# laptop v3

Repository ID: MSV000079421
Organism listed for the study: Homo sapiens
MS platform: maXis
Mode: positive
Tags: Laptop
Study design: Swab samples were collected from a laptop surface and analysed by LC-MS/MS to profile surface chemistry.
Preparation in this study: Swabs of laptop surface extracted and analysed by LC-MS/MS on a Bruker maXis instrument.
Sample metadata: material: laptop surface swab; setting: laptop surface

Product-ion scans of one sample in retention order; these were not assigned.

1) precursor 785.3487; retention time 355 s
109.0620: 7, 142.9375: 10, 159.0836: 5, 164.9785: 5, 194.1340: 5,
291.1924: 5, 334.2232: 5, 353.2175: 5, 365.1368: 10, 366.1492: 5,
393.2325: 6, 402.8449: 5, 415.2869: 5, 443.2060: 100, 444.2043: 11,
444.2642: 6, 445.2023: 11, 446.2790: 5, 447.2071: 5, 453.6768: 5,
461.2216: 5, 783.4716: 6

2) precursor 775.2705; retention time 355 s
121.0988: 15, 135.0773: 23, 138.0443: 16, 217.1174: 17, 279.1663: 15,
331.2249: 17, 361.2206: 16, 365.1351: 100, 366.1366: 33, 433.2673: 23,
435.2709: 19, 437.1830: 17, 531.3577: 16, 547.3143: 16, 575.3070: 16,
585.3522: 18, 601.4434: 18, 759.4219: 16, 761.4474: 16, 771.5110: 21,
772.5150: 20, 773.4815: 28

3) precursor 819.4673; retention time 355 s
165.0909: 17, 184.0747: 32, 209.1266: 19, 227.0911: 17, 307.1473: 18,
343.1771: 18, 349.1966: 26, 365.1368: 23, 402.1896: 21, 405.1292: 16,
476.2256: 18, 479.2654: 22, 480.2730: 21, 503.2978: 17, 563.2300: 29,
565.2448: 17, 575.3118: 17, 659.3536: 20, 816.5020: 19, 817.4277: 19,
817.4726: 31, 819.4766: 100

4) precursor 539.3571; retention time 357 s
135.1185: 17, 163.1040: 15, 167.0692: 14, 170.1470: 16, 177.1297: 23,
179.1041: 26, 191.1148: 16, 194.1091: 14, 203.1789: 15, 225.1108: 16,
227.1236: 20, 233.1506: 14, 236.0898: 14, 261.1108: 21, 268.9773: 15,
317.1739: 19, 346.2561: 16, 351.2527: 15, 413.2400: 16, 481.3193: 15,
537.3379: 53, 539.3494: 100

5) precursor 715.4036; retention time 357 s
95.0888: 18, 109.1025: 27, 125.0933: 33, 163.1103: 20, 173.0173: 19,
313.2762: 22, 339.1662: 17, 365.1352: 31, 366.1311: 21, 372.1573: 18,
401.2285: 21, 413.1430: 17, 417.2069: 22, 440.2421: 18, 455.3742: 100,
456.3763: 78, 511.3340: 20, 519.3535: 16, 599.3404: 18, 711.4068: 20,
713.3453: 31, 713.4492: 42

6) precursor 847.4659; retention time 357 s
125.0944: 8, 139.1124: 6, 184.0728: 10, 243.0795: 11, 289.1271: 5,
313.2680: 11, 335.2101: 6, 347.0964: 13, 405.1383: 9, 429.1738: 16,
430.1715: 13, 497.3068: 12, 548.3510: 6, 573.3365: 6, 591.2292: 21,
592.2305: 14, 621.3947: 6, 659.3614: 20, 660.3467: 8, 685.4047: 13,
686.4214: 9, 847.4663: 100

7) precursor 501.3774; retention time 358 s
97.1106: 45, 105.0675: 43, 109.1011: 58, 126.0956: 83, 131.0855: 69,
134.0780: 45, 144.0973: 51, 153.0965: 48, 161.1326: 46, 167.0332: 48,
171.0991: 60, 212.1173: 48, 213.1097: 72, 227.1287: 73, 245.1347: 100,
319.2028: 44, 334.2331: 49, 351.1762: 46, 362.2513: 46, 498.3549: 62,
499.3100: 81, 499.3625: 51

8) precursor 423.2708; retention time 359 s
95.1007: 12, 113.0537: 14, 125.0238: 14, 125.0638: 14, 132.0937: 18,
147.0988: 14, 149.0952: 15, 175.1462: 15, 184.0719: 13, 187.1494: 18,
197.1376: 13, 230.0938: 13, 246.0086: 17, 281.1756: 15, 307.2481: 13,
319.1796: 16, 365.2394: 17, 379.1066: 15, 382.1364: 14, 387.1869: 14,
395.8785: 13, 423.2723: 100

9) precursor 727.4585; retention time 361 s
123.0748: 4, 133.1058: 5, 167.1041: 6, 171.0623: 5, 171.0998: 7,
184.0738: 8, 215.0924: 6, 265.1825: 5, 271.1500: 9, 383.2029: 19,
384.2159: 6, 463.2459: 4, 479.2490: 5, 507.2779: 5, 537.3450: 6,
625.3621: 4, 641.3432: 6, 695.9204: 5, 723.4340: 6, 724.5517: 5,
725.4515: 10, 727.4601: 100

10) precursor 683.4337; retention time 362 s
126.0212: 4, 142.0532: 6, 171.0641: 4, 184.0727: 13, 201.0841: 4,
246.1086: 5, 305.1526: 5, 319.1876: 5, 321.2132: 4, 331.2099: 4,
360.2595: 4, 366.1904: 4, 405.2712: 5, 414.2108: 4, 525.3637: 5,
557.2849: 4, 597.3202: 6, 651.9211: 5, 680.4601: 5, 680.5012: 4,
681.4236: 14, 683.4334: 100

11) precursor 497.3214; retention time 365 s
95.0797: 4, 135.0391: 4, 140.9143: 4, 171.1039: 4, 171.1240: 4,
184.0697: 4, 217.1420: 6, 245.1336: 5, 253.1085: 5, 274.2046: 4,
302.0913: 4, 312.1622: 4, 439.1913: 4, 441.2816: 6, 449.6544: 4,
478.3351: 5, 493.3524: 4, 494.3181: 8, 494.7977: 4, 495.2987: 7,
495.3357: 8, 497.3197: 100

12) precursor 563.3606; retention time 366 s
105.0662: 4, 135.0816: 3, 191.1066: 3, 209.0839: 3, 251.1235: 5,
261.1109: 3, 265.1375: 6, 267.1249: 4, 267.1609: 9, 277.1470: 4,
317.2119: 3, 355.2102: 4, 373.2361: 4, 445.2566: 4, 447.2775: 4,
545.3463: 4, 547.3674: 7, 548.3729: 4, 549.3683: 4, 561.3422: 18,
561.3954: 10, 563.3578: 100

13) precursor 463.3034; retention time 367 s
127.0364: 8, 136.0842: 4, 143.0847: 5, 148.0483: 4, 153.0179: 5,
157.0461: 4, 158.1020: 4, 161.0661: 6, 181.0602: 4, 182.9811: 4,
193.1297: 6, 195.0995: 4, 199.1504: 4, 210.1181: 5, 213.0075: 4,
215.0888: 4, 216.7619: 4, 245.0741: 5, 333.2111: 7, 377.1913: 12,
461.2962: 8, 463.3046: 100

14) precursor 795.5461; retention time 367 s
97.1048: 2, 107.0870: 3, 147.0821: 3, 171.1185: 2, 184.0852: 2,
211.1237: 2, 323.1976: 2, 345.2116: 2, 349.1633: 2, 473.2654: 3,
478.3054: 2, 485.2451: 2, 493.2928: 2, 501.2918: 3, 677.4564: 2,
732.4422: 2, 775.4393: 2, 792.4873: 3, 793.4111: 3, 793.4610: 3,
793.5102: 4, 795.5421: 100

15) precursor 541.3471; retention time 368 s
123.1147: 4, 137.0998: 4, 139.0508: 3, 227.1236: 4, 228.1298: 3,
245.1365: 5, 261.1063: 5, 287.1627: 3, 319.2234: 4, 331.1974: 3,
333.1947: 8, 344.2094: 3, 383.2417: 4, 417.2518: 3, 419.2868: 4,
497.8156: 4, 521.3369: 3, 538.2938: 4, 538.3375: 5, 538.4037: 3,
539.3507: 17, 541.3450: 100

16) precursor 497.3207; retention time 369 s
60.9785: 2, 95.0506: 2, 98.0989: 2, 109.1022: 2, 111.0826: 3,
119.0871: 3, 133.0991: 3, 184.0737: 2, 207.1416: 2, 217.1444: 3,
236.2030: 2, 289.1137: 2, 333.2851: 2, 349.1745: 2, 398.2961: 2,
405.3314: 2, 494.3136: 3, 494.3772: 3, 494.8356: 2, 495.3205: 4,
495.3586: 5, 497.3195: 100

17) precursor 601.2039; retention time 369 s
105.0330: 7, 149.0593: 7, 171.0478: 6, 191.0956: 6, 233.0774: 56,
234.0822: 12, 237.1024: 6, 337.3560: 5, 346.2489: 5, 365.1361: 10,
377.2298: 5, 378.2442: 5, 381.0940: 51, 382.1011: 8, 479.1736: 17,
480.1706: 9, 565.9496: 6, 599.3248: 9, 599.3574: 10, 599.3921: 6,
599.4342: 5, 601.2077: 100

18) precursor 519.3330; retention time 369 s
97.0985: 2, 120.0974: 3, 171.1080: 2, 223.1317: 3, 227.1290: 3,
232.1317: 2, 245.1416: 7, 293.1960: 3, 299.1465: 2, 311.2637: 3,
320.2215: 3, 371.1235: 3, 390.9292: 2, 481.3474: 5, 482.3426: 3,
503.3439: 3, 516.3221: 3, 516.3739: 5, 517.3138: 11, 517.3671: 21,
517.4399: 2, 519.3333: 100

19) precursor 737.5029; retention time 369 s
105.0746: 2, 135.1245: 3, 161.0560: 2, 172.0977: 2, 184.0734: 5,
227.1284: 2, 251.0920: 4, 281.1860: 2, 291.1595: 2, 359.2124: 2,
399.2531: 2, 437.2159: 3, 439.2271: 4, 453.2987: 3, 489.2893: 3,
568.3316: 2, 595.3861: 2, 694.4323: 3, 733.4296: 4, 734.4436: 4,
735.4528: 9, 737.5000: 100

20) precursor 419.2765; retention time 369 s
57.9382: 13, 57.9927: 8, 104.0092: 9, 119.9122: 8, 136.9415: 9,
150.0877: 10, 159.0485: 10, 190.0415: 9, 195.1106: 9, 212.1232: 8,
219.1309: 8, 231.0997: 9, 272.2256: 8, 279.1690: 9, 289.1712: 9,
293.1336: 8, 333.1617: 10, 371.2384: 9, 393.1222: 8, 417.2194: 10,
417.2620: 12, 419.2746: 100

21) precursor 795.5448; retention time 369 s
105.0664: 2, 137.0588: 2, 184.0730: 2, 185.1285: 2, 227.1279: 3,
229.1540: 2, 247.2080: 2, 253.1619: 3, 276.2188: 2, 319.2358: 2,
469.2853: 2, 495.3567: 2, 532.8792: 2, 540.9055: 2, 633.3646: 2,
639.5953: 2, 679.9100: 2, 791.4228: 2, 792.4975: 2, 793.4492: 2,
793.5029: 3, 795.5444: 100

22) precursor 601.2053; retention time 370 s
105.0342: 8, 105.0685: 4, 149.0593: 4, 149.1367: 6, 157.0262: 5,
163.0770: 6, 233.0780: 37, 234.0800: 8, 261.1153: 9, 345.2367: 6,
375.2454: 5, 381.0910: 24, 382.0948: 10, 383.0978: 5, 421.1190: 7,
431.1931: 6, 479.1669: 33, 480.1732: 10, 599.3418: 7, 599.3794: 6,
599.4161: 5, 601.2062: 100

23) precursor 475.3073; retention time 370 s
109.0703: 2, 117.0681: 2, 135.1163: 2, 173.1240: 1, 223.1331: 1,
238.1078: 1, 240.8928: 1, 256.1690: 2, 273.1855: 2, 277.1103: 2,
309.2176: 2, 314.2169: 1, 347.7677: 2, 367.2874: 2, 395.3136: 2,
397.2849: 2, 410.1096: 1, 457.1653: 2, 472.3050: 2, 473.2821: 2,
473.3417: 9, 475.3068: 100

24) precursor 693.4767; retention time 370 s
98.9841: 3, 123.1125: 2, 179.1123: 3, 184.0727: 11, 185.0786: 2,
201.1620: 4, 211.0928: 3, 213.1149: 3, 227.1277: 2, 269.2091: 3,
321.0638: 2, 351.2510: 2, 390.7957: 2, 395.1759: 6, 398.2725: 3,
406.1366: 3, 407.2413: 3, 423.1978: 2, 578.3592: 2, 690.4404: 3,
691.4324: 6, 693.4761: 100

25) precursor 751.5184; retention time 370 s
181.0870: 2, 184.0737: 2, 185.1367: 1, 209.0789: 2, 257.1770: 2,
317.1777: 1, 341.2148: 2, 394.2271: 2, 405.2194: 1, 407.2430: 2,
411.2016: 1, 435.3072: 1, 447.2663: 2, 457.2345: 1, 457.3524: 2,
565.3803: 1, 609.3356: 2, 732.0389: 1, 747.4275: 1, 748.4431: 2,
749.4432: 4, 751.5167: 100

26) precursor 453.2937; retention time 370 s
64.0489: 2, 96.0905: 2, 107.0755: 2, 119.0863: 2, 125.0573: 2,
147.1280: 2, 168.1068: 2, 169.0465: 2, 187.0839: 2, 191.1809: 2,
245.0680: 2, 271.2423: 2, 328.2331: 2, 353.2402: 2, 359.2867: 2,
365.4263: 2, 448.8574: 2, 450.2888: 4, 450.7805: 2, 451.2791: 3,
451.3111: 3, 453.2929: 100

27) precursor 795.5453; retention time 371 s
105.0705: 2, 116.0698: 2, 150.0975: 3, 157.1074: 2, 161.1268: 2,
189.0888: 2, 193.1380: 2, 233.1478: 2, 284.6850: 2, 335.1938: 2,
407.2393: 2, 438.2454: 2, 451.2746: 2, 611.3171: 2, 615.3092: 2,
791.4619: 2, 792.4565: 2, 792.5189: 2, 793.4745: 5, 793.5450: 2,
793.5865: 2, 795.5425: 100

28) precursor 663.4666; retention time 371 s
111.0459: 1, 123.0800: 1, 177.0902: 1, 184.0740: 7, 189.1299: 2,
211.1109: 1, 226.1150: 1, 268.1662: 1, 319.2234: 2, 321.1602: 2,
349.1922: 2, 365.1397: 3, 367.2867: 3, 399.2574: 2, 471.3124: 2,
475.3173: 2, 478.3145: 1, 503.3710: 2, 519.3309: 2, 661.3934: 2,
661.4570: 3, 663.4655: 100

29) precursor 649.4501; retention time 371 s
91.0134: 2, 111.0773: 2, 148.0799: 2, 165.0953: 2, 173.1143: 2,
175.1137: 1, 187.1579: 2, 205.1726: 2, 221.1905: 2, 263.1318: 2,
267.1642: 2, 341.2150: 2, 349.1895: 2, 355.2815: 2, 363.2516: 2,
400.2314: 2, 405.2250: 2, 581.3953: 2, 628.3874: 2, 646.4124: 3,
647.4144: 6, 649.4515: 100

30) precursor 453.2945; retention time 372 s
95.0874: 2, 133.0983: 3, 166.0890: 2, 169.1112: 2, 171.1030: 2,
207.1684: 3, 233.1509: 3, 237.9054: 2, 246.1835: 2, 253.1969: 2,
310.7161: 2, 321.2241: 2, 335.2231: 2, 340.6587: 2, 351.7955: 3,
354.0817: 2, 448.8786: 2, 449.4728: 2, 450.2861: 3, 451.2729: 2,
451.3021: 7, 453.2945: 100

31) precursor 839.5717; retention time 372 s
125.1006: 1, 131.0903: 1, 135.1153: 1, 157.0662: 1, 157.0961: 1,
159.1289: 1, 171.0796: 1, 184.0734: 1, 187.1634: 1, 237.0750: 1,
289.1105: 1, 385.0269: 1, 391.1997: 1, 406.3251: 1, 479.3429: 1,
681.4201: 2, 813.5811: 1, 836.5179: 1, 837.4847: 2, 837.5159: 2,
837.5726: 2, 839.5718: 100

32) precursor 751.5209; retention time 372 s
184.0737: 1, 191.1056: 2, 203.1780: 1, 237.1638: 1, 257.1625: 1,
309.1952: 1, 319.1748: 1, 319.2139: 1, 321.2600: 1, 379.2588: 1,
387.2542: 1, 393.2260: 1, 409.3015: 1, 415.2222: 1, 441.2353: 1,
443.2618: 1, 457.3393: 1, 562.3558: 1, 691.3777: 1, 747.4616: 1,
749.4470: 2, 751.5198: 100

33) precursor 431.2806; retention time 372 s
111.1360: 3, 127.0398: 4, 149.0955: 2, 152.1092: 2, 180.9694: 3,
202.1843: 2, 205.0900: 2, 226.1330: 2, 248.0969: 2, 263.1233: 3,
285.2377: 3, 298.3390: 2, 305.1853: 3, 311.2941: 2, 390.1082: 2,
393.2565: 2, 393.3726: 3, 428.7769: 6, 429.2622: 3, 429.3190: 13,
429.3843: 4, 431.2815: 100

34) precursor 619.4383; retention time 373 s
57.0800: 1, 105.0765: 1, 117.0873: 1, 135.0791: 1, 136.0747: 1,
150.9926: 1, 162.0972: 1, 195.1075: 1, 197.1293: 2, 233.1838: 1,
247.0514: 1, 319.2196: 3, 321.2370: 2, 333.1993: 1, 363.2298: 1,
491.2509: 1, 547.3196: 1, 561.4021: 2, 589.9455: 1, 617.3517: 2,
617.4077: 4, 619.4381: 100

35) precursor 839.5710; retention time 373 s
172.1421: 1, 184.1202: 1, 238.1228: 1, 305.1830: 1, 451.2400: 1,
453.2571: 2, 461.2604: 1, 467.3333: 1, 504.2537: 1, 506.3098: 1,
511.3424: 1, 534.3162: 1, 541.3116: 2, 597.3194: 2, 614.3319: 2,
708.5141: 2, 835.5351: 2, 836.4827: 1, 836.5597: 1, 837.4943: 2,
837.5670: 1, 839.5687: 100

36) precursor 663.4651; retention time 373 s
107.0473: 1, 145.1062: 1, 149.0952: 1, 175.1073: 1, 179.1093: 1,
184.0746: 4, 221.1443: 1, 223.1300: 1, 227.1255: 1, 319.1800: 1,
319.2333: 1, 320.1981: 1, 323.2690: 1, 337.1720: 1, 362.2510: 1,
365.1329: 2, 407.2025: 1, 428.6526: 1, 645.3977: 1, 661.3987: 1,
661.4294: 2, 663.4644: 100

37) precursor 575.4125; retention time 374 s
109.0660: 1, 127.0342: 1, 144.0708: 1, 163.1075: 1, 169.0850: 1,
206.7788: 1, 271.1613: 3, 309.1645: 1, 337.1875: 1, 351.8356: 1,
367.1952: 1, 453.2951: 1, 505.2990: 1, 541.8576: 1, 568.4396: 1,
572.3903: 1, 573.2974: 2, 573.3400: 1, 573.3521: 3, 573.3837: 3,
573.7698: 1, 575.4122: 100

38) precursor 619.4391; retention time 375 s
121.1083: 1, 129.0692: 1, 160.0856: 1, 264.2525: 1, 294.1628: 1,
321.2387: 1, 322.2417: 1, 337.2276: 1, 339.2540: 1, 417.3161: 1,
427.7430: 1, 429.2802: 1, 465.2666: 1, 519.3386: 1, 575.4493: 1,
585.3824: 1, 589.6121: 1, 599.3547: 1, 617.1012: 1, 617.3774: 2,
617.8014: 1, 619.4373: 100

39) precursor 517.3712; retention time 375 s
97.0636: 3, 97.1009: 1, 107.0898: 2, 109.1201: 1, 121.1216: 1,
145.1064: 1, 147.1158: 1, 153.0474: 2, 185.0797: 1, 195.0966: 2,
203.0729: 1, 209.1535: 1, 211.9871: 1, 213.1671: 2, 231.1480: 2,
232.9564: 1, 243.1634: 2, 331.1756: 2, 331.2082: 1, 514.3738: 2,
515.3694: 11, 517.3700: 100

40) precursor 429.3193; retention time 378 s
97.1009: 1, 107.0816: 2, 111.0856: 1, 112.0645: 1, 117.0681: 2,
120.0582: 1, 130.0767: 1, 169.1010: 1, 183.1237: 2, 185.1402: 2,
195.1106: 2, 230.9365: 1, 232.1438: 1, 267.1054: 2, 298.1534: 1,
337.1661: 2, 399.2888: 1, 403.2363: 1, 406.4130: 2, 419.1142: 1,
426.4381: 1, 429.3202: 100

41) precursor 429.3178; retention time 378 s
81.9674: 2, 88.9964: 2, 109.0596: 2, 109.1011: 2, 115.0412: 2,
129.0916: 2, 131.1057: 2, 142.0751: 2, 143.0866: 2, 147.1120: 2,
151.1085: 2, 165.1262: 2, 179.1037: 2, 196.1307: 2, 221.1482: 2,
225.1136: 2, 307.6939: 2, 311.2971: 2, 375.3211: 2, 387.1706: 2,
427.4176: 2, 429.3178: 100

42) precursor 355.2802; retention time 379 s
88.0180: 11, 109.0263: 9, 119.0424: 8, 135.1205: 11, 147.1130: 10,
155.1079: 9, 158.1065: 7, 213.1664: 8, 215.0548: 7, 237.1261: 8,
265.1939: 7, 269.1690: 10, 279.1315: 7, 306.1784: 7, 307.3068: 10,
308.2557: 9, 312.2626: 11, 317.1943: 9, 349.2700: 9, 351.3169: 9,
353.2733: 8, 355.2832: 100

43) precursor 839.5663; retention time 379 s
122.1036: 4, 125.0925: 5, 145.1084: 3, 161.1232: 3, 178.0832: 3,
184.0756: 4, 193.1195: 5, 321.1595: 3, 326.1787: 3, 351.2423: 3,
425.2456: 4, 509.2783: 4, 516.3043: 5, 519.2454: 4, 581.3143: 4,
596.2448: 3, 680.4524: 4, 778.4872: 3, 835.5355: 3, 836.0269: 3,
837.5292: 7, 839.5656: 100

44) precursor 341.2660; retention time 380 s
57.0469: 9, 78.9249: 9, 105.0329: 29, 106.0392: 10, 107.0875: 12,
128.0590: 10, 130.0719: 10, 149.0926: 12, 163.0799: 11, 163.1113: 10,
181.0651: 14, 187.0186: 9, 195.0240: 13, 201.0937: 10, 205.0894: 12,
233.2261: 10, 249.2250: 9, 270.2207: 13, 299.1595: 9, 322.0364: 11,
338.1519: 10, 341.2663: 100

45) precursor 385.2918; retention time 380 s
118.0747: 3, 133.1056: 3, 137.1297: 2, 140.9775: 3, 165.0829: 3,
170.0818: 4, 171.1311: 3, 174.0753: 2, 175.1448: 2, 181.0437: 4,
182.1021: 3, 199.1415: 3, 234.1958: 2, 257.1539: 3, 268.2370: 3,
284.8752: 3, 293.1536: 4, 296.2021: 3, 320.1088: 3, 321.8152: 3,
342.2119: 3, 385.2917: 100

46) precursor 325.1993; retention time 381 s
105.0683: 14, 107.0465: 9, 107.0794: 9, 119.0861: 12, 120.0885: 12,
146.1164: 16, 149.9949: 10, 150.9829: 13, 153.0669: 15, 155.0612: 15,
162.0111: 10, 186.0438: 15, 207.0163: 12, 209.1562: 8, 234.1230: 12,
264.0008: 19, 269.1320: 25, 269.1630: 10, 270.1491: 13, 271.1469: 9,
288.7990: 13, 325.1980: 100

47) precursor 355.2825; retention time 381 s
91.0682: 6, 99.9429: 7, 117.0356: 6, 119.0804: 13, 130.9989: 6,
141.0651: 5, 155.1057: 8, 161.1240: 8, 169.0980: 5, 173.1402: 9,
194.0784: 6, 213.0391: 5, 222.1582: 7, 227.1234: 7, 241.8779: 6,
257.0840: 7, 293.0895: 7, 295.1527: 5, 307.3074: 7, 314.2094: 5,
329.1555: 6, 355.2816: 100

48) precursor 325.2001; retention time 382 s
83.8816: 17, 99.0799: 14, 105.0642: 13, 133.1058: 11, 189.0120: 11,
198.8052: 15, 211.1077: 8, 215.8229: 11, 216.2350: 13, 217.0633: 11,
218.1985: 8, 235.1313: 9, 237.8805: 16, 251.0840: 10, 251.1597: 11,
269.1327: 32, 269.1616: 15, 277.1788: 17, 281.1090: 10, 312.1649: 9,
323.2334: 13, 325.2007: 100

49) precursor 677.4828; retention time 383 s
119.0861: 6, 142.9323: 3, 172.1231: 4, 173.0905: 4, 184.0739: 14,
185.0724: 4, 191.1097: 3, 227.1362: 4, 307.1367: 3, 325.1991: 12,
331.2079: 4, 339.1550: 4, 355.2720: 5, 376.2480: 13, 377.2485: 6,
493.3351: 5, 501.2977: 4, 559.3691: 4, 621.2332: 4, 658.4426: 4,
675.4379: 11, 677.4783: 100

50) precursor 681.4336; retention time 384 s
184.0742: 15, 236.1724: 5, 241.1532: 6, 309.1690: 6, 325.2010: 11,
344.2107: 5, 347.1761: 6, 351.2535: 10, 353.1718: 5, 393.2680: 6,
493.3275: 11, 495.3348: 5, 523.2708: 5, 537.3178: 5, 598.9687: 5,
677.4390: 8, 677.4819: 8, 678.4273: 9, 678.4786: 21, 679.4348: 18,
679.5521: 8, 681.4338: 100

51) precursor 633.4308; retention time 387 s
111.1381: 11, 141.9358: 11, 147.0436: 10, 151.0393: 10, 159.1163: 10,
195.0579: 11, 225.1054: 10, 263.1554: 14, 309.2176: 13, 317.1753: 19,
318.1665: 14, 321.2396: 12, 331.2228: 14, 335.1829: 11, 375.1221: 10,
423.1706: 10, 489.2880: 13, 513.3740: 36, 514.3816: 10, 630.2387: 10,
631.4241: 38, 633.4357: 100

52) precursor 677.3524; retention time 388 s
45.9146: 7, 107.0531: 7, 121.0964: 6, 125.0074: 7, 151.0372: 6,
184.0749: 21, 193.1143: 8, 195.1083: 9, 251.1511: 7, 267.1634: 8,
269.9671: 6, 309.1226: 7, 334.2450: 6, 355.2957: 7, 365.1359: 11,
379.2474: 7, 455.3696: 7, 557.4081: 23, 558.4217: 7, 674.4661: 9,
675.4360: 16, 677.3547: 100

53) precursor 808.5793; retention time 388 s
125.0008: 12, 147.1186: 4, 184.0177: 5, 184.0741: 100, 185.0731: 12,
233.1217: 6, 330.1857: 4, 355.2804: 4, 393.1949: 5, 492.3022: 4,
495.3468: 4, 772.5514: 4, 805.4677: 5, 805.5326: 5, 806.4774: 6,
808.5749: 7

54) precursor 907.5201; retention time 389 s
125.0998: 30, 206.1140: 19, 227.1339: 22, 283.0205: 93, 284.0348: 19,
326.1332: 19, 353.2160: 24, 415.2227: 23, 433.2527: 26, 483.2775: 31,
493.3352: 31, 573.3357: 22, 612.4695: 26, 629.4681: 34, 637.4253: 20,
647.4858: 100, 648.4892: 36, 648.5564: 19, 903.5658: 33, 904.5461: 23,
905.5539: 24, 907.5262: 68

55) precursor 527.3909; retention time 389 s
120.1063: 17, 129.0673: 16, 133.0996: 21, 147.1167: 19, 155.1036: 18,
157.1261: 17, 159.1152: 15, 160.1163: 19, 169.0984: 24, 197.1373: 17,
203.1809: 17, 227.1180: 19, 233.2148: 16, 297.1833: 26, 314.2292: 15,
322.2374: 16, 349.2900: 17, 355.2213: 25, 379.2895: 16, 414.2722: 23,
452.3274: 17, 527.3895: 100

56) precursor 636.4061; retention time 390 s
181.1246: 10, 211.1486: 9, 250.1497: 9, 293.1924: 11, 311.2511: 12,
317.1715: 15, 318.1765: 16, 319.1927: 10, 321.2372: 18, 323.2985: 9,
335.1868: 13, 337.0958: 11, 339.2476: 23, 433.3340: 9, 457.3698: 9,
519.3085: 9, 633.3119: 20, 633.3427: 29, 633.4274: 44, 634.3395: 22,
634.4383: 52, 636.4077: 100

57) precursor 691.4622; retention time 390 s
48.0130: 17, 76.9886: 17, 145.1162: 17, 148.0775: 15, 155.1036: 17,
171.1109: 24, 211.1428: 16, 227.1274: 22, 229.1493: 27, 251.1382: 15,
261.0438: 15, 377.1934: 15, 394.2234: 20, 397.2694: 18, 505.3443: 19,
535.3292: 21, 636.5119: 16, 688.5211: 21, 689.3176: 15, 689.4432: 30,
689.4861: 19, 691.4617: 100

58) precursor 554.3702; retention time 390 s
131.0562: 6, 155.0071: 6, 157.0857: 5, 192.1060: 8, 195.0525: 5,
239.1247: 9, 251.0657: 5, 302.1354: 6, 309.2983: 6, 311.2490: 7,
328.1865: 6, 349.1934: 6, 362.2254: 6, 388.3312: 6, 473.5381: 6,
537.3885: 6, 537.4205: 6, 539.4225: 6, 551.3432: 23, 552.3512: 25,
552.4642: 6, 554.3738: 100

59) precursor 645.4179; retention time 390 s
121.1004: 41, 133.0533: 20, 171.1130: 26, 276.1297: 18, 281.1230: 20,
291.2228: 19, 325.1692: 19, 351.2644: 26, 377.2321: 19, 419.2694: 21,
450.3123: 20, 501.2810: 20, 529.3190: 20, 583.3679: 29, 614.3877: 19,
629.4030: 29, 642.4023: 33, 642.4829: 20, 643.3864: 19, 643.3961: 27,
643.4211: 30, 645.4166: 100

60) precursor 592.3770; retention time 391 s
99.0800: 4, 169.1108: 4, 188.0999: 4, 222.1492: 4, 245.1578: 5,
251.1207: 4, 294.2037: 4, 311.2519: 4, 323.2654: 4, 335.1822: 4,
355.2980: 4, 389.2625: 6, 519.3232: 5, 545.3129: 4, 551.3321: 24,
552.3378: 11, 553.3391: 4, 573.3976: 5, 589.3850: 15, 590.3729: 10,
590.4050: 19, 592.3804: 100
